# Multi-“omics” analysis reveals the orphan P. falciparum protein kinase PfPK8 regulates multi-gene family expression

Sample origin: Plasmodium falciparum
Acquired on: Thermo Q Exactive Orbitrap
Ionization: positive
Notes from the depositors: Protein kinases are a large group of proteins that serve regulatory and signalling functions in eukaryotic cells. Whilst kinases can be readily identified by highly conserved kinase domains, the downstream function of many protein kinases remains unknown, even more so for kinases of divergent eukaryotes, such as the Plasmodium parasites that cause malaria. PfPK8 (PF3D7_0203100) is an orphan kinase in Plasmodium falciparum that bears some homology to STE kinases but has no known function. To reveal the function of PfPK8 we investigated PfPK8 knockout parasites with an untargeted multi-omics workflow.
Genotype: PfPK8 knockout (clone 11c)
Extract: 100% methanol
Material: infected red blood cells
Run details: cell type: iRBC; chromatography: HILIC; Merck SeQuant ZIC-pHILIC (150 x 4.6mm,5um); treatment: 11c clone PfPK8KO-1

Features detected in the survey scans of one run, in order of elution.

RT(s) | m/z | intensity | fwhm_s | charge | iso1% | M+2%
1198 | 340.327 | 1.3e5 | 29 | - | - | -
1199 | 144.048 | 3.4e5 | 30 | - | - | -
1200 | 217.068 | 3.7e5 | 226 | - | - | -
1200 | 205.068 | 3.1e5 | 197 | - | - | -
1200 | 340.224 | 2.5e5 | 5 | - | - | -
1200 | 120.966 | 1.6e5 | 7 | - | - | -
1200 | 105.030 | 1.4e5 | 6 | - | - | -
1201 | 340.205 | 2.4e5 | 8 | - | - | -
1201 | 265.142 | 1.7e5 | 20 | - | - | -
1204 | 452.360 | 1.2e5 | 36 | - | - | -
1205 | 122.071 | 9.0e5 | 35 | - | - | -
1212 | 340.202 | 1.9e5 | 8 | - | - | -
1215 | 407.725 | 1.9e5 | 15 | 2 | 47 | -
1219 | 300.706 | 1.3e5 | 7 | - | - | -
1223 | 302.565 | 1.4e5 | 14 | - | - | -
1226 | 340.202 | 2.5e5 | 10 | - | - | -
1226 | 246.134 | 1.3e5 | 34 | - | - | -
1226 | 356.756 | 1.3e5 | 20 | - | - | -
1227 | 340.314 | 2.8e5 | 30 | - | - | -
1233 | 134.118 | 2.5e5 | 18 | - | - | -
1234 | 340.304 | 4.0e5 | 17 | 2 | 43 | -
1234 | 340.726 | 1.3e5 | 9 | - | - | -
1243 | 374.237 | 3.2e5 | 193 | - | - | -
1247 | 713.558 | 1.9e5 | 8 | - | - | -
1250 | 658.824 | 1.7e5 | 8 | - | - | -
1250 | 713.642 | 1.6e5 | 9 | - | - | -
1250 | 351.250 | 1.5e5 | 71 | - | - | -
1250 | 307.213 | 1.4e5 | 62 | - | - | -
1253 | 340.216 | 4.4e5 | 19 | 2 | 42 | -
1253 | 340.314 | 2.1e5 | 5 | 2 | 42 | -
1253 | 453.277 | 1.4e5 | 29 | - | - | -
1256 | 104.071 | 2.9e5 | 58 | - | - | -
1260 | 185.129 | 7.2e5 | 12 | - | - | -
1260 | 340.225 | 2.8e5 | 9 | - | - | -
1260 | 195.122 | 1.4e5 | 159 | - | - | -
1263 | 353.155 | 1.6e5 | 33 | 1 | 21 | -
1264 | 369.250 | 1.1e6 | 14 | 1 | 17 | -
1264 | 340.205 | 1.9e5 | 5 | 2 | 46 | -
1264 | 266.658 | 1.8e5 | 10 | 2 | 32 | -
1264 | 185.630 | 1.7e5 | 12 | - | - | -
